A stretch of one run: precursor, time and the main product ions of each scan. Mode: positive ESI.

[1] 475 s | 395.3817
mz,intensity
393.350,50
341.203,35
301.309,41
297.258,45
271.236,38
253.193,41
215.180,38
201.167,36
199.154,33
175.147,51
173.129,38
151.149,33
149.019,41
142.096,35
135.118,38
133.098,65
133.081,38
125.139,33
123.116,41
119.084,100
107.081,41
103.053,36

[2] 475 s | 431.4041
mz,intensity
428.303,7
415.387,10
414.381,46
413.378,100
412.271,8
411.336,10
397.365,7
396.366,14
395.363,18
358.787,8
343.343,7
274.253,8
261.260,9
247.021,7
174.144,7
133.104,10
129.073,8
118.075,8
116.066,7
112.120,9
111.114,8
97.062,8

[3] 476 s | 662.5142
mz,intensity
660.535,37
659.544,40
659.419,56
658.544,66
642.514,63
641.517,41
613.511,34
330.744,43
313.292,36
309.275,33
289.236,33
285.206,34
243.183,39
217.176,44
173.150,34
151.095,31
145.120,100
137.132,40
133.086,31
123.074,34
117.088,33
109.099,34

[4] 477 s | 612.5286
mz,intensity
598.477,2
597.484,9
596.480,25
595.478,100
551.449,2
507.425,1
401.362,2
372.231,3
371.227,13
358.339,2
357.337,8
327.199,2
313.309,10
309.191,3
283.174,1
269.285,2
265.165,5
225.258,2
221.139,5
177.112,10
133.086,14
117.091,2

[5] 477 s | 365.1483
mz,intensity
287.275,32
255.213,47
247.239,40
243.101,41
214.166,39
199.148,100
193.192,32
179.175,32
163.074,36
159.116,73
153.941,35
149.025,75
147.118,48
145.100,87
133.103,33
132.096,33
131.087,84
129.078,37
126.976,32
121.103,37
119.083,52
105.068,76

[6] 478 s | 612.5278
mz,intensity
598.490,5
597.483,8
596.481,35
595.477,100
507.427,2
401.360,3
372.234,3
371.226,16
358.345,4
357.336,10
327.207,2
314.316,2
313.313,9
309.191,3
269.285,3
265.164,3
239.147,2
221.139,6
178.117,2
177.113,19
161.120,3
133.086,20

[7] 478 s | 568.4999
mz,intensity
553.456,9
552.454,36
551.451,100
508.432,2
507.425,2
463.401,2
358.338,4
357.336,9
328.204,3
327.201,22
314.313,3
313.310,9
309.194,2
269.283,4
265.166,2
239.148,2
225.256,4
221.138,7
177.113,9
139.144,1
133.086,10
117.091,2

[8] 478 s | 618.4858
mz,intensity
615.514,91
615.388,91
605.857,66
600.422,69
599.387,66
598.487,100
412.370,69
337.103,66
333.781,75
317.706,91
285.206,72
282.289,78
273.270,78
245.138,91
227.133,78
221.141,69
203.020,66
190.121,69
189.113,66
163.117,72
162.904,66
145.107,72

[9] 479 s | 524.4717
mz,intensity
509.432,6
508.429,31
507.425,100
463.403,2
419.376,2
357.339,6
314.312,3
313.309,9
285.179,1
284.179,5
283.176,20
269.284,3
265.162,3
239.149,2
225.256,2
221.138,4
195.123,2
178.113,2
177.112,11
141.164,1
134.089,1
133.086,17

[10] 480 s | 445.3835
mz,intensity
429.377,33
428.359,43
427.355,100
413.342,23
409.345,64
316.226,23
291.194,21
288.210,30
287.200,41
230.151,17
223.155,19
219.210,20
219.142,17
209.147,18
195.121,18
183.118,26
147.121,18
123.117,23
106.076,17
105.071,18
105.032,18
91.057,38

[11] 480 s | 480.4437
mz,intensity
465.405,9
464.403,28
463.399,100
419.374,2
358.341,2
357.335,4
329.223,1
313.310,8
269.282,3
240.154,5
239.148,28
225.258,3
223.131,3
221.139,3
195.122,2
177.113,9
151.104,2
141.164,2
141.114,2
134.090,4
133.085,19
127.148,1

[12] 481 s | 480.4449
mz,intensity
465.405,5
464.402,26
463.400,100
357.336,2
314.312,1
313.311,5
269.284,1
240.150,3
239.149,19
225.256,2
221.139,3
195.123,2
177.112,7
141.163,1
133.086,14

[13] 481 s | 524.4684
mz,intensity
509.429,14
508.429,35
507.424,100
507.363,8
464.425,8
357.340,6
314.312,10
313.309,11
283.262,9
283.175,29
271.151,7
265.183,7
229.144,10
221.138,10
195.132,7
191.180,7
177.114,17
158.086,6
155.182,7
139.167,6
133.086,14
95.085,11

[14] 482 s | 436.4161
mz,intensity
421.377,7
420.377,23
419.373,100
417.826,1
391.332,1
375.346,2
358.336,2
357.336,3
314.315,2
313.310,6
269.280,2
225.256,3
196.125,4
195.123,37
177.114,9
155.178,2
151.098,2
134.086,3
133.086,16
127.149,2
113.132,2
107.067,2

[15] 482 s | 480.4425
mz,intensity
478.416,4
465.408,5
464.403,19
463.400,100
461.448,3
435.366,4
397.345,3
358.337,3
357.333,7
313.306,7
269.281,6
240.154,4
239.149,28
225.255,6
221.140,5
195.125,4
178.120,3
177.114,9
177.092,4
175.078,3
133.086,19
126.066,3

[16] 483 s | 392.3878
mz,intensity
377.360,4
376.350,16
375.347,58
353.198,3
314.310,3
313.308,8
287.322,2
226.166,2
225.258,4
183.206,3
169.194,4
157.101,2
155.177,4
153.097,3
152.101,9
151.097,100
141.165,4
133.087,25
111.123,4
107.072,5
97.102,2
96.096,2

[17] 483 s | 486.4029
mz,intensity
469.393,86
465.403,79
465.338,72
427.357,100
371.273,76
355.001,86
339.285,83
328.297,72
325.217,72
313.277,79
211.142,76
201.149,86
199.129,79
193.078,72
188.106,72
179.143,69
175.110,76
173.108,83
123.088,86
122.097,69
115.113,90
105.069,72

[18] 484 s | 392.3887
mz,intensity
377.352,3
376.351,17
375.827,2
375.347,83
353.217,2
314.307,2
313.311,7
225.255,5
195.121,3
183.210,2
170.194,3
167.031,2
155.177,2
153.165,2
152.100,7
151.097,100
147.121,3
133.086,24
129.068,2
127.148,2
125.135,2
107.072,4

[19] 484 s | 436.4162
mz,intensity
434.249,6
421.366,11
420.376,36
419.374,100
316.241,7
313.315,13
195.123,75
179.119,11
177.113,18
171.136,7
162.129,6
153.160,7
153.126,8
151.098,10
150.120,7
133.085,21
125.137,7
123.077,6
113.131,10
111.112,7
107.069,6
95.050,7

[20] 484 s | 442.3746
mz,intensity
425.345,100
411.349,54
408.250,49
397.369,46
393.234,46
385.337,49
364.717,49
355.327,51
287.201,46
268.128,49
261.225,51
237.150,54
227.181,56
212.114,54
206.199,49
200.155,54
189.165,49
177.168,54
151.152,73
121.104,63
112.116,46
91.059,76

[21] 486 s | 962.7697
mz,intensity
960.684,36
959.548,33
624.339,59
623.331,29
614.323,29
531.286,30
505.349,43
465.359,45
459.305,33
347.259,30
289.240,100
243.099,30
231.196,86
231.105,31
222.909,30
173.153,30
173.116,30
135.047,28
132.991,30
117.089,33
115.111,30
109.103,28

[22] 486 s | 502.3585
mz,intensity
500.370,15
499.377,18
499.307,9
485.368,9
484.364,10
483.370,15
469.389,8
465.355,26
461.330,12
460.324,22
459.321,66
444.310,8
422.380,12
407.364,12
406.360,20
405.356,100
209.116,16
199.133,9
195.121,16
191.103,12
133.090,7
112.084,7

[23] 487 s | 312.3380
mz,intensity
310.353,18
310.316,22
307.118,15
289.683,22
280.695,15
280.192,16
267.213,14
259.201,17
243.279,14
235.133,14
213.160,17
209.190,18
171.113,16
161.100,16
154.996,19
149.060,100
139.104,15
133.030,15
119.036,15
116.967,14
105.030,25
92.054,16

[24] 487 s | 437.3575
mz,intensity
435.381,84
337.109,66
299.197,100
281.188,87
269.168,74
243.133,61
195.127,76
194.108,71
189.163,61
189.127,76
187.145,63
187.115,61
185.129,100
173.134,66
170.996,68
159.119,61
149.137,61
145.100,71
133.101,63
128.948,66
109.063,63
95.085,61

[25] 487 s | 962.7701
mz,intensity
945.715,100
942.710,49
739.869,53
533.375,63
437.324,49
435.331,67
402.290,63
347.137,60
341.298,56
323.072,58
289.235,47
273.164,58
233.175,47
232.207,56
231.194,72
226.112,51
211.093,51
203.144,53
189.143,47
173.153,86
161.130,51
115.102,51

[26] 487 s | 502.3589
mz,intensity
500.363,24
499.360,19
484.366,9
483.364,8
480.845,8
465.354,10
459.330,10
423.388,8
423.355,8
417.741,8
407.372,10
406.360,22
405.357,100
328.282,8
299.294,10
227.125,15
209.115,32
195.123,13
191.107,13
188.105,9
182.229,7
91.057,8

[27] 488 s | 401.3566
mz,intensity
399.308,51
398.265,26
385.348,28
383.333,42
375.669,27
292.273,39
291.268,100
288.226,28
243.174,55
212.154,28
197.125,25
195.123,28
189.160,26
183.122,30
163.113,26
159.120,53
158.104,25
151.108,26
135.119,29
119.086,25
105.068,27
91.058,27

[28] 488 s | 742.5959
mz,intensity
727.559,11
726.542,16
725.538,16
724.580,10
723.556,16
722.553,18
626.959,10
562.518,10
560.498,27
386.294,10
338.111,12
312.298,18
311.292,100
289.231,13
272.203,14
232.187,10
231.190,13
212.099,12
185.134,10
173.153,25
115.110,11
93.075,10

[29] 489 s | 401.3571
mz,intensity
384.337,12
383.327,17
365.317,14
355.336,19
292.277,11
291.268,100
290.218,10
199.148,10
199.112,10
197.133,10
189.165,11
175.110,16
169.098,11
137.130,11
135.119,10
130.071,10
121.099,9
116.062,11
109.100,17
107.102,10
107.085,14
107.052,10

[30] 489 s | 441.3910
mz,intensity
439.382,43
425.325,42
420.815,38
407.379,38
338.103,37
287.236,100
261.193,38
171.118,40
150.093,40
145.100,40
135.081,71
134.112,37
121.101,75
121.066,37
120.089,38
119.087,35
113.049,42
109.101,40
109.070,35
106.074,43
105.077,38
95.084,68

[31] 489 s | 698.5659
mz,intensity
695.494,7
694.994,8
685.117,6
682.529,17
681.514,14
595.260,6
519.320,6
339.288,6
337.107,6
322.237,6
313.303,10
312.298,24
311.292,100
269.089,6
227.049,6
177.113,9
177.087,6
176.143,8
163.076,9
135.121,6
116.085,6
101.060,6

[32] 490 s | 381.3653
mz,intensity
275.270,36
273.278,27
261.259,36
255.211,91
241.196,40
227.179,41
219.209,38
213.158,43
199.147,63
166.130,27
161.130,87
159.118,63
157.104,46
146.108,41
145.102,100
135.109,37
133.103,27
129.075,27
119.087,27
111.118,28
109.101,29
95.084,30

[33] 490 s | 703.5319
mz,intensity
700.502,9
699.538,5
533.337,4
490.322,5
470.323,4
402.220,6
401.222,5
385.384,4
369.284,5
366.139,11
365.136,100
311.296,4
309.280,6
269.144,4
227.128,6
181.045,4
178.096,4
143.110,4
139.074,4
133.088,7
103.048,4
92.071,5

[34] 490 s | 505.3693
mz,intensity
488.457,35
483.850,35
473.354,32
467.368,56
439.856,39
399.822,37
368.192,34
323.298,32
311.291,35
309.285,95
305.246,35
280.262,42
279.135,39
265.102,35
261.106,39
228.985,35
224.102,32
199.128,71
190.176,34
125.097,37
119.082,100
109.099,34

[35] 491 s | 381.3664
mz,intensity
273.262,27
261.259,24
255.213,32
241.198,33
233.225,25
201.165,26
187.147,34
177.166,37
160.118,21
159.116,57
157.098,22
147.115,41
145.100,100
144.097,22
137.132,22
133.101,60
131.083,34
129.071,22
121.103,33
119.084,24
109.103,34
105.069,30

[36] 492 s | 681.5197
mz,intensity
679.458,7
678.486,3
677.198,3
673.480,6
502.343,3
495.376,4
441.222,3
423.208,3
385.234,7
367.144,3
366.140,33
365.136,100
338.109,18
337.104,75
265.163,3
233.177,3
177.111,5
166.092,3
133.088,3
131.067,3
115.076,3
102.064,3

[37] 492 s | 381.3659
mz,intensity
275.272,48
273.256,41
261.255,82
247.244,41
241.191,94
214.172,39
211.205,38
201.164,72
199.146,52
198.143,54
185.136,44
173.132,61
159.117,65
157.097,53
147.115,98
145.101,100
133.101,63
125.139,46
121.101,45
117.069,47
105.072,49
95.083,49

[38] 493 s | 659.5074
mz,intensity
657.473,76
656.513,59
653.444,42
652.483,38
650.970,73
627.506,47
623.513,45
616.479,36
467.367,42
349.200,41
333.170,49
331.293,36
313.273,58
311.285,68
298.225,55
285.220,38
283.172,38
239.230,36
211.133,38
145.102,36
134.093,47
133.083,100

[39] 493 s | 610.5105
mz,intensity
608.422,16
607.495,18
593.463,27
576.501,10
471.364,18
461.294,11
443.363,9
425.340,13
341.233,11
337.236,10
313.288,10
312.297,37
311.293,100
307.941,11
297.179,9
293.186,10
241.153,11
233.171,10
227.174,10
175.147,9
150.054,11
107.089,10

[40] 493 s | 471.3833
mz,intensity
469.359,100
451.427,30
438.360,33
434.352,30
375.329,29
273.217,29
271.232,33
255.234,29
245.131,34
231.153,29
225.216,30
211.134,33
188.124,31
181.010,30
175.013,29
153.091,50
145.129,36
141.052,29
135.049,34
119.012,33
110.978,29
91.059,37

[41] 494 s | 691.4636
mz,intensity
689.477,30
688.495,30
672.469,26
654.460,27
653.460,34
553.319,20
551.321,27
485.375,39
484.372,58
483.366,100
472.373,30
471.364,57
415.227,41
398.227,35
397.225,75
313.295,21
227.128,64
211.097,27
209.078,46
206.148,22
125.098,53
97.100,32

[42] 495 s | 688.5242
mz,intensity
672.470,15
655.475,9
654.461,47
653.465,62
640.932,8
485.386,8
484.370,25
483.370,73
416.240,45
415.232,87
398.227,16
397.223,100
245.139,14
228.132,18
227.129,90
189.112,19
171.102,19
153.089,11
125.096,22
109.100,9
107.088,10
97.103,9

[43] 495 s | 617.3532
mz,intensity
615.451,100
609.413,29
607.950,29
607.446,50
606.943,44
497.388,26
481.302,37
480.816,44
425.314,23
399.821,27
385.371,25
356.313,20
354.215,22
342.350,23
336.266,26
333.775,32
254.139,32
243.151,37
199.137,29
188.103,31
151.037,28
133.086,35

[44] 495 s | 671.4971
mz,intensity
669.516,17
655.462,10
654.465,32
653.462,70
484.368,25
483.365,65
417.242,13
416.231,24
415.234,100
398.220,17
397.222,94
313.265,12
273.191,9
245.138,12
239.117,8
228.132,33
227.128,82
204.075,8
189.113,14
125.096,39
97.098,12
95.086,8

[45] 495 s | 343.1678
mz,intensity
341.393,5
341.264,5
340.397,6
326.218,6
322.694,7
314.193,6
306.178,6
299.315,21
259.044,6
223.198,6
175.149,6
165.076,6
164.079,10
163.076,100
105.034,33

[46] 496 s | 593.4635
mz,intensity
591.499,10
585.434,23
584.925,21
517.404,9
516.395,46
515.391,100
511.441,34
510.436,34
493.416,15
487.319,8
458.782,11
423.367,11
298.308,12
295.232,8
251.106,7
238.969,8
222.141,9
177.114,9
169.085,7
146.094,8
144.082,8
133.084,14

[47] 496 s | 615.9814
mz,intensity
614.460,100
613.916,66
607.947,59
606.940,63
597.567,61
568.268,59
537.368,56
494.349,54
444.392,56
444.245,56
443.370,54
365.237,54
337.108,100
327.253,63
313.274,56
185.134,68
170.123,61
141.095,59
133.083,66
120.080,61
113.133,61
107.081,59

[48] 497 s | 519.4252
mz,intensity
516.400,13
513.867,16
513.371,25
511.892,15
511.393,44
510.890,100
507.996,9
449.300,13
416.304,9
327.756,9
313.205,9
299.253,9
298.736,15
289.238,9
272.188,15
243.174,9
232.196,16
214.156,23
177.152,9
175.135,15
173.151,13
115.114,19

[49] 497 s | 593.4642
mz,intensity
591.426,29
587.900,8
587.399,12
585.434,9
584.928,22
517.390,9
516.402,31
515.393,100
512.445,9
511.439,22
510.435,33
507.353,9
494.408,10
493.414,15
479.255,9
450.401,8
304.077,8
210.117,7
161.102,7
155.100,8
133.102,15
133.085,17

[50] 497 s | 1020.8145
mz,intensity
1016.728,71
1005.753,93
1004.448,50
997.748,50
980.714,55
675.429,50
535.404,50
519.320,71
453.390,48
447.326,55
405.331,55
373.245,48
367.101,48
333.294,55
307.264,52
298.232,64
291.216,67
233.180,48
231.194,100
220.092,55
173.153,90
125.092,50

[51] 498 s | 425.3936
mz,intensity
407.366,100
329.284,87
285.256,50
271.244,34
269.226,41
259.242,34
257.223,43
245.226,62
219.209,43
218.199,33
217.193,63
207.175,62
206.196,33
205.196,80
191.177,50
179.141,31
133.100,90
123.118,40
121.101,41
109.100,55
107.086,45
95.088,61

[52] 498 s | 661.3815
mz,intensity
659.465,12
625.466,10
624.450,10
582.400,12
581.397,11
557.404,17
542.413,50
541.407,100
498.391,13
497.381,13
357.797,12
309.134,11
287.145,10
283.112,21
265.102,18
243.120,11
239.088,12
234.174,11
149.098,10
142.938,11
139.074,10
101.058,10

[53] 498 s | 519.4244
mz,intensity
517.392,10
513.872,18
513.367,32
511.897,17
511.392,64
510.891,100
385.802,10
359.262,13
327.756,10
301.717,8
301.217,22
298.739,11
289.234,8
272.197,18
269.719,18
261.215,9
251.182,10
233.175,11
231.194,24
173.151,10
117.094,12
115.112,34

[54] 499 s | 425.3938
mz,intensity
407.368,80
329.285,85
311.271,34
271.243,30
261.221,48
245.225,52
231.210,30
219.213,41
217.193,93
206.195,33
205.196,77
203.178,51
189.162,37
175.145,61
145.102,34
123.120,44
121.099,72
119.086,50
109.100,55
105.072,38
95.085,100
91.054,53

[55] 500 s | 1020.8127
mz,intensity
1018.796,51
1018.536,51
964.605,54
677.570,59
548.405,51
529.280,61
438.215,54
435.310,51
405.317,76
349.274,49
347.293,51
318.028,56
317.174,54
239.092,51
231.194,100
223.111,61
217.126,61
183.103,56
181.088,51
173.148,93
155.085,49
115.110,49

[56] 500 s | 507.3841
mz,intensity
505.345,55
476.313,43
465.381,50
447.869,68
405.331,57
370.350,59
343.351,55
337.306,52
332.811,43
291.218,59
283.182,43
262.873,48
233.175,52
231.150,50
213.195,52
173.155,98
151.154,50
133.089,48
132.048,64
118.099,43
117.093,100
115.113,55

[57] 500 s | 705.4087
mz,intensity
703.490,7
669.478,4
605.440,7
604.439,4
601.440,4
586.440,11
585.432,27
449.329,4
427.316,4
405.298,8
375.214,4
371.166,5
367.141,4
366.137,18
365.135,100
364.911,4
309.277,5
239.084,6
145.103,4
142.940,4
133.024,4
106.033,4

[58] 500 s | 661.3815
mz,intensity
659.457,23
643.490,32
626.463,48
625.469,84
624.480,22
606.474,24
543.422,33
542.416,28
541.409,100
483.368,80
455.381,39
425.327,22
405.293,32
388.245,22
388.238,22
387.237,80
369.228,49
313.273,29
277.251,26
245.138,25
227.123,62
142.939,24

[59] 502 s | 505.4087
mz,intensity
503.365,12
500.359,14
499.852,20
499.355,47
497.873,31
497.377,32
496.878,100
491.267,10
487.377,12
482.268,10
473.982,11
381.782,9
373.209,18
371.741,9
370.967,10
334.268,10
330.747,10
309.870,9
256.176,10
210.115,10
133.086,14
111.125,9

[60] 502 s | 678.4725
mz,intensity
676.491,9
675.488,5
603.447,13
599.492,26
598.489,25
581.456,5
379.248,5
366.139,27
365.136,100
339.106,5
338.104,7
337.106,42
336.883,4
298.758,4
283.269,7
278.285,5
233.150,4
221.114,5
213.166,4
194.141,5
166.094,4
153.128,4

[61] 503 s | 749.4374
mz,intensity
747.533,32
743.571,21
648.468,19
630.467,82
629.458,100
585.433,19
541.398,17
405.310,19
338.099,17
337.109,16
331.179,20
323.287,16
309.277,18
299.249,16
298.738,47
283.109,18
270.225,16
243.175,18
240.083,16
239.085,19
214.154,43
173.155,64

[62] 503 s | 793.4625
mz,intensity
791.596,14
791.529,11
791.486,20
705.384,14
693.507,22
692.497,41
675.491,16
674.488,37
673.486,100
672.534,12
365.132,16
310.224,12
309.281,14
288.141,11
278.726,14
267.149,13
239.089,29
191.103,11
177.110,11
142.934,11
141.116,11
139.078,11

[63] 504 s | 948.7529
mz,intensity
946.716,39
945.659,38
945.026,28
932.708,43
931.691,100
881.487,34
725.919,33
703.046,27
628.389,27
487.842,27
479.295,26
451.335,28
417.152,34
338.107,27
282.955,26
270.722,26
233.071,26
177.112,30
175.094,26
173.158,28
133.086,27
115.111,27

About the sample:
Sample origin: Homo sapiens
Mass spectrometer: maXis
Study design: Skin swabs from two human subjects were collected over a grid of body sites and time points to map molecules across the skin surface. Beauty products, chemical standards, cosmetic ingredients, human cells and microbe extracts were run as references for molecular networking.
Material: skin swab
Title: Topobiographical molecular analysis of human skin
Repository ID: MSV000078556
